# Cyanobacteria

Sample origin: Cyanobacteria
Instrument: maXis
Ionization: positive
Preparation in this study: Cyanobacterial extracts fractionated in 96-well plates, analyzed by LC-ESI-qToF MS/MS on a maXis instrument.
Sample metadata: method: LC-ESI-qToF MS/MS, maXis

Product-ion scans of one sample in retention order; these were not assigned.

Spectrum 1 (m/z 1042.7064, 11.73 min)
Tall: m/z 226.9504 362.9254 770.8494
Medium: m/z 494.5684 430.9060 906.8167 921.8179 838.8348 974.8041 485.1948 541.8118 877.7182 294.9391 123.9419 804.8528 614.4415 702.8712 897.9239 218.9187 302.9882 688.5016 281.9444 622.2345 693.8427 770.7802 947.8137 495.5679 496.5911 743.3679 296.1690 703.8508 874.9026 424.3122 549.3598 903.7947 270.9773

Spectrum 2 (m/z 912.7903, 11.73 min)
Tall: m/z 494.5650
Medium: m/z 495.5648 226.9547
Short: m/z 566.9099 430.9112 496.5715 388.0207 227.9642 300.9723 378.2050 910.5416 147.9956 857.5997 891.6086 362.9236 555.2332 336.9340 638.8327 908.5303 858.6285 233.0719 475.1836 502.8675 515.8774 260.1988 376.2545 381.2267 464.9720 325.2126 326.1678 506.8376 909.5877 278.1418 319.2227 495.6692 305.1325

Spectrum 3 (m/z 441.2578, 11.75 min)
Tall: m/z 439.5020 372.1671 438.2372 371.1657 438.4969 439.2303 133.0880 438.3725
Medium: m/z 204.0623 170.9639 235.0638 341.1936 371.2128 158.9593 376.2559 413.2462 439.3406 197.9715 357.2046 226.9498 268.9545 273.9507 438.3100 111.1119 383.1693 315.1597

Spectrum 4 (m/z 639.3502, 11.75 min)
Tall: m/z 569.3092 595.4119 430.9180 175.1521 283.2643 401.9381 160.0449 122.0973 570.3158 594.4601 416.9679 569.3514 604.9807 637.3936 150.1316 357.1896 631.9484 214.1526 294.0201 382.4023 233.9892 365.9334 189.0590 226.9503 371.1652 569.4903 243.9476 441.2728 135.0187 538.1194 158.9643 269.9572 412.3123 488.8678 447.9060 159.1098

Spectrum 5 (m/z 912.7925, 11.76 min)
Tall: m/z 494.5657
Medium: m/z 495.5721 496.5753 226.9524 265.9716
Short: m/z 430.9244 909.6673 308.1686 469.9168 777.7040 417.2727 472.2188 910.7191 495.0378 910.5906 231.2143 492.0803 158.9633 160.9752 523.3224 314.1848 483.3050 221.0976 302.9616 447.9087 642.9305 724.8785 378.8967 149.0194 441.3146 474.2532 627.8134 640.8131 295.2805 362.9257 499.4035

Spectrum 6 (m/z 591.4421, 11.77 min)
Tall: m/z 553.4522 589.4504 589.4141 589.4928 525.2892 589.3286 313.1754 554.4807 320.8800 456.8396 530.4431 526.2942 344.2371 353.9515 573.4034 371.1744
Medium: m/z 268.3087 388.9438 523.3406 340.3165 309.2419 164.9172 228.2527 254.2892 292.3064 588.4208 589.3608 315.1131 422.9049 463.2976 214.1177 459.2931 459.9117 282.3198 572.5334 588.5369

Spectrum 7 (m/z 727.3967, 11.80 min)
Tall: m/z 685.4318 226.9503 200.9496 417.2945 658.4239 413.3255 452.5443 687.5254 311.1893 320.8779 364.9277 595.3410 465.2809 657.1226 377.3243 492.9307 327.2215 388.8560 652.5500 725.2989 184.8818 362.9121 366.3736 417.3930 426.6968 657.3551 687.4507
Medium: m/z 220.9341 544.3157 218.9157 267.2169 611.8792 663.4781 270.9772 494.5642 551.9465

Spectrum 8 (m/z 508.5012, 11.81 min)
Tall: m/z 506.5718 441.2912 284.2938 442.2975 256.2603 506.3539 318.1995 505.5537 438.2384 443.3090 505.3274 184.8899 129.9884 469.3254 261.1657 341.2628 475.3145 257.2701 437.2332 371.1615 472.1088 505.4185 122.1012 217.1029 303.1364 304.9691 327.3475 412.6664 505.5200 189.0883 300.9653 475.4438 464.4958 396.2044 188.0964 506.5414

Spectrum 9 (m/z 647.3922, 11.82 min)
Tall: m/z 226.9529 535.3237 645.3745 515.8871 447.9013 158.9638 647.3871 645.6086 379.9185 243.9401 536.3316 405.1840 423.1984 239.8432 220.9366 226.0596 254.2947 368.1432 367.1322 442.9658 315.1191 567.5195 211.0562 218.9482 139.0338 288.9213 371.2039
Medium: m/z 156.1415 229.1968 388.8523 532.8638 337.1366 446.8836 520.4432 562.8410 645.5036

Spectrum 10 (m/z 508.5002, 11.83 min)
Tall: m/z 441.2964 256.2615 371.1617 506.3134 506.5580 505.3317 442.3022 469.3290 421.2234 137.1398 288.9232 438.2368 370.9279 284.3027 220.1068 219.0925 470.3510 243.9499 313.3344 370.2078 111.0402 308.8071 265.9695 466.9953 505.5105 158.9638 315.1474 364.2820 194.9920 439.4716 364.3238 437.1471 437.2303 184.1048 439.1568 385.3250

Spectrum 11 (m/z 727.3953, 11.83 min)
Tall: m/z 226.9501 685.4338 725.4157 686.4390 252.8708 336.7202 387.1825 387.2687 683.4934 349.1785 457.0257 129.9862 158.9626 180.1027 165.1646 384.1619 681.4609 170.9712 288.9201 352.8893 617.4096 207.0571 417.3242 525.3848 294.1590 310.0567 478.3099 521.9060 690.4612 137.1421 255.1331 317.1960 456.8173 524.8376
Medium: m/z 150.1213 288.9708

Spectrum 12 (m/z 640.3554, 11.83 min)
Tall: m/z 638.3340 383.2009 283.2654 569.2999 108.0869 206.1448 404.9221 495.5631 632.4266 259.0863 606.3792 227.9724 435.1773 447.9130 163.0743 211.1371 311.2913 351.3831 391.2023 430.8792 371.9595 637.5260 638.4307 452.5489 542.2382 637.4642 244.9859 529.0307 632.6118 636.5667 637.0789 211.0562 437.8713 597.3239 638.4738 276.2303

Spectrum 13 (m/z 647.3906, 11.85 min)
Tall: m/z 423.1960 535.3175 645.4822 158.9640 226.9534 379.9108 536.3264 362.9270 447.9019
Medium: m/z 515.8877 413.2699 645.3751 645.3251 645.5562 470.7101 628.9896 613.7672 133.0833 394.1721 198.1476 644.5814 198.0944 503.2300 644.4990 508.5559 213.1866 265.9738 478.0300 582.2578 582.9686 320.2089 367.1824 440.9796 174.0423 286.3087 477.9430

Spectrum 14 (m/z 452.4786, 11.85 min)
Tall: m/z 450.2456 217.0858 412.9301 404.9268 413.2658 449.1894 450.3174 450.4308 226.9554 255.7219 450.2794 371.1628 315.1727 286.0663 421.4160 338.2890 420.2201 173.0724 269.8588 450.3934 385.1812

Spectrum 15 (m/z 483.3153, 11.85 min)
Tall: m/z 481.2609 447.3789
Medium: m/z 441.2998 448.3866 442.3032 480.5547 265.9615 226.9495 449.3763 481.5554
Short: m/z 442.2295 480.8925 130.9889 480.8315 351.6972 439.2764 123.1150 330.3396 242.9258 481.3627 135.0901 259.9137 455.3223 481.5183 443.3185 227.1923 442.7028 158.9666 225.9912 243.1213

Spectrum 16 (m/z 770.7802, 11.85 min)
Tall: m/z 226.9514 430.9131 498.9004
Medium: m/z 362.9289 158.9643 634.8745 500.8954 566.8865 294.9330 706.5176 227.9561 431.9091 259.2053 242.9258 363.9273 569.9739 182.9986 359.2038 325.0572 702.8597 628.8150 767.5701 359.1699 331.1755 448.2676 350.2247 631.8137 165.1803 344.1701 197.9908 703.5153 251.0878 122.0968 352.2123 502.4001 598.6241

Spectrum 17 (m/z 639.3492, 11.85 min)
Tall: m/z 158.9656 265.9537 232.9843 469.9242 226.9531 569.3127 570.3206 521.5842 507.4392 300.9660 637.4033 201.0827 620.7278 371.1700 637.5237 573.5614 227.1353 569.2640 136.1166 235.0573 310.3131 498.9095 567.2977 636.0458 165.0141 350.1837 525.3036 554.3018 558.2863
Medium: m/z 69.0006 116.1126 430.9131 364.9407 367.9911 436.9523 504.2438

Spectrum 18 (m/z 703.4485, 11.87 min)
Tall: m/z 430.9142 226.9517 362.9254 591.3818 498.8972 566.8901
Medium: m/z 158.9631 294.9374 701.3970 592.3894 479.2547 647.4482 701.5264 363.9268 634.8700 568.8962 138.0246 436.9608 404.9149 499.9175
Short: m/z 431.9209 465.8317 699.5115 701.5698 90.9730 265.9658 333.7807 663.4287 228.9534 251.7410 539.2641 545.7619 700.5298 353.0868 216.9218 517.3278

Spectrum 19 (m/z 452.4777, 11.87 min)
Tall: m/z 393.2099 299.0017 184.8855 387.1990 419.7635 242.2845 240.2753 372.1599 98.0362 232.0893 347.1483 337.1994 420.2610 449.4017 228.2691 237.2161 315.1573 371.1627 413.1729 450.2880 152.0441 394.1999 397.2716 419.2521 413.2619 449.2789

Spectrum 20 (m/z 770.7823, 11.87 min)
Tall: m/z 226.9506
Medium: m/z 634.8766 430.9165 498.9094 158.9643 702.8592 362.9241 566.8853 431.9158 703.5213 366.9995 297.1808 767.5327 686.5467 174.9492 333.9480 571.9092
Short: m/z 108.0788 533.3887 753.4949 767.6012 499.9147 768.6071 335.2036 352.2124 639.6342 265.9623 704.5259 767.7073 216.9100 281.1472 533.2830 703.6277 600.3491 768.8719 279.0990

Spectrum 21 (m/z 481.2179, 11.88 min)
Tall: m/z 447.3783 441.2953 442.3018
Medium: m/z 343.1216 122.0689 478.5204 209.0379 413.2682 181.1952 312.0753 366.1728 447.4592 448.3907 478.1781 393.2168 159.1097 336.3194 226.9509 271.2335 347.1588 185.8848 407.2028 453.2528 317.1648 478.2626 151.0740 243.9318 465.4888 479.3144 235.1214 479.3777

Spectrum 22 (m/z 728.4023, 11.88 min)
Tall: m/z 685.4244 226.9525 494.5621 253.0688 129.9888 184.8904 677.9658 578.3705
Medium: m/z 134.0860 320.8629 217.2061 383.2039 686.4395 725.5474 391.2868 518.9882 440.9463 456.9373 726.7485 262.0966 417.3210 657.3820 101.0838 335.2911 362.9364 489.9148 525.2855 535.3666 726.6586 265.9668 327.1540 478.3260 558.7050 725.4153 228.9531 286.9691

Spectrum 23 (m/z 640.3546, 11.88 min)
Tall: m/z 569.3041 638.3984 150.1241 638.6130 253.0719 226.9493 638.6750 637.4396 111.0425 354.9138 420.9017 401.9553 317.1789 327.1461 283.2591 137.1168 205.0781 282.3195 438.8637 122.1047 336.0020 638.5508 279.1954 437.1854 574.5155 158.9626 167.0731 354.8838 436.9275 575.3023 228.9594 553.2718 620.6537 261.1246 470.9348 185.0799

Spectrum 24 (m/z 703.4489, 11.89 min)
Tall: m/z 430.9104 226.9508 591.3831 158.9623 362.9231
Medium: m/z 479.2582 592.3843 498.9023 294.9434 431.9201 227.9548 701.5435 367.1418 700.3872 661.6204 700.4246 566.8821 379.9231 122.1147 430.8262 666.9026 668.0027 371.2466 432.9219 633.3887 199.1292 243.8477 243.1305 369.4507 129.9887 140.0659 187.0149 271.1055 349.1302 243.9363 564.9493

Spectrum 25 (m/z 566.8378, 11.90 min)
Tall: m/z 362.9234 226.9540
Medium: m/z 158.9646 430.9118 563.6167 522.5436 431.9161 282.3198 294.9375 565.3156 268.2994 297.3351 481.2765 245.9465 224.8857 313.2785 267.9792 548.5450 564.6087 564.3677 171.0677 311.1935 382.4211 228.9894 271.1121 265.9595 347.1221 432.9600 440.2694
Short: m/z 431.1856 184.8897 363.9321 564.8688 243.9410 464.5139 529.3153

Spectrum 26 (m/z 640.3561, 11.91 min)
Tall: m/z 311.2970 283.2630 156.9558 638.6553 319.1557 570.3052 136.1120 328.6960 569.3115 226.9527 638.5089 520.5803 230.1078 604.9012 170.0932 524.6151 557.4261 637.5586 558.1686 621.6600 481.2678 535.5965 638.6188 235.0694 441.2154 638.3384 350.0496 371.1609 479.5363 595.9833 275.1009 282.2692 388.1660 447.8876 607.3605 163.0314

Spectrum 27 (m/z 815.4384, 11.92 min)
Tall: m/z 226.9527 747.5056 813.5468 158.9643
Medium: m/z 494.5694 383.9363 310.2780 430.9088 464.2609 447.9225 294.9464 498.9020 661.4975 560.4227 809.8411 325.0553 266.9703 319.8706 488.8141 443.9386 265.9600 727.4510 300.1587 366.9154 445.1889 452.5194 511.9044 538.3077 666.8101 727.4939 810.0563 101.0297 404.9302 417.1541 515.8976 378.8263

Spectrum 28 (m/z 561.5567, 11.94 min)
Tall: m/z 282.3159 558.5595 559.5821 559.3792 529.3425 559.8196 517.5109 330.8458 268.9669
Medium: m/z 558.4457 280.3033 559.3380 557.3318 223.1225 422.1022 158.9691 289.1436 156.9433 192.1656 263.2282 520.5436 553.2477 283.3297 352.9107 513.9545 559.5192 159.1170 288.9203 411.2736 532.3637 130.1588 184.8929 559.8713 226.9505 479.5447 481.2675

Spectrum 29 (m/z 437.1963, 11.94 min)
Tall: m/z 434.2894 435.2962 270.8826 371.1672 158.9639 232.9748 300.9678 355.2096 375.2714 435.3562 337.4146 374.2587 185.8845 353.3669 434.2276 367.2431 177.1085 314.0606 372.6740 216.9274 227.2041 239.1475 309.0662

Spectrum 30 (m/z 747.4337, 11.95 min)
Tall: m/z 251.0922 226.9511 635.3688 744.5226 205.0889 745.5511
Medium: m/z 745.4302 683.4526 709.3851 744.0562 472.9036 576.4429 745.8445 252.1184 434.8788 305.1780 475.9566 441.2968 350.2021 259.1762 122.0944 132.9913 473.9198 744.8244 660.4678 233.0803 319.1840 345.9181 420.8848 526.8366 636.3934 189.0831 530.4051 333.0847 338.0216 553.9312

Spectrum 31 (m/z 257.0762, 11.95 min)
Tall: m/z 105.0041 239.1228 202.1929 255.1850 133.0900 135.1016 189.0841 234.7487 255.1556 255.0412 190.9373

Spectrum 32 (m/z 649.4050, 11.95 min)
Tall: m/z 647.4449 226.9497 379.9193 477.3163 611.4814 214.1579 158.9665 213.0731 481.2567
Medium: m/z 570.3725 423.1913 553.2009 281.1468 231.0867 342.2676 292.2240 511.9040 303.2415 386.8893 408.3452 149.0604 647.6652 311.9203 326.3083 498.9097 500.3457 647.3406 582.8672 583.2708 328.2126 492.5383 555.1917 253.0463 493.1877 589.4470 609.5214

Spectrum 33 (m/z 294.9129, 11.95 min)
Tall: m/z 158.9635 226.9519
Medium: m/z 160.1330 293.2468 151.1129 71.0167 102.0925 142.1196 226.7964 129.9841
Short: m/z 159.0618 159.9741 161.1339 149.0191 291.2147 91.0052 293.1791

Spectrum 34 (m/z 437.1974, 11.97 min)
Tall: m/z 434.2635 434.2997 435.2273 435.2902 184.8951 214.2074 300.9648 320.8668 144.1428 255.8800 252.8825 301.1409 372.1621 374.2687 261.9055 266.9629 435.1844 371.1626

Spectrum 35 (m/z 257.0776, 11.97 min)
Tall: m/z 190.9053 172.1306 187.1286 229.1451 220.1359 239.1498

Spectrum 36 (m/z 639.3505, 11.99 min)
Tall: m/z 637.4078 226.9517 150.1283 311.2897 569.3105 265.1711 283.2584 432.9351 228.9794 235.1020 122.0988 599.4933 255.2437 310.3152 371.1761 165.0152 299.1861 399.2354 637.4760 163.9951 277.1067 232.9864 601.3656 129.9859 150.1551 325.2692 363.9323 492.4041 553.2967 294.0525 384.2271 524.0843 216.1009 557.2476 575.1230 270.2794

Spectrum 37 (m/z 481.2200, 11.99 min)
Tall: m/z 441.2979 442.3027
Medium: m/z 479.2343 426.6507 209.0341 233.8345 456.2719 479.3296 181.9602 208.1374 278.1013 479.4011 435.1761 438.9784 443.2914 282.3081 410.2478 437.3373 478.3499 243.9400 254.2828 478.2715 296.9051 465.3872

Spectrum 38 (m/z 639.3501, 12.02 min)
Tall: m/z 226.9508 283.2552 570.3106 637.3267 129.9861 569.3192 574.5220 637.3751 137.1094 162.1025 196.0046 431.9080 214.1460 362.9218 530.9818 430.9202 438.3541 599.4798 255.2315 553.2880 273.1335 301.1806 320.9206 391.1823 189.1622 363.9324 484.9405 217.1058 230.9230 439.2127
Medium: m/z 578.4645 452.5443 625.4847 158.9651 329.2511 539.3920

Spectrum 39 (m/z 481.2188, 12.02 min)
Tall: m/z 441.2963 442.2995 155.1459 479.2383 282.9476 315.1648 423.6646
Medium: m/z 158.9642 281.0063 353.3775 292.1691 294.0974 285.1475 479.5089 352.3870 415.2939 412.1612 210.0224 478.3122

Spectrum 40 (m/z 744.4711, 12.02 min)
Tall: m/z 251.0922 226.9486 575.3447 187.0689 687.4736 308.1394
Medium: m/z 469.9283 572.3877 540.8810 537.9080 269.1001 688.4881 233.0782 292.1725 684.5067 742.4509 171.0725 441.2911 567.8746 741.4622 180.9608 429.3026 458.3493 463.2186 474.7541 741.4421 159.9623 234.0815 475.3916 189.0939 294.9384 331.1892 343.2728 576.1887 173.0772 350.1866
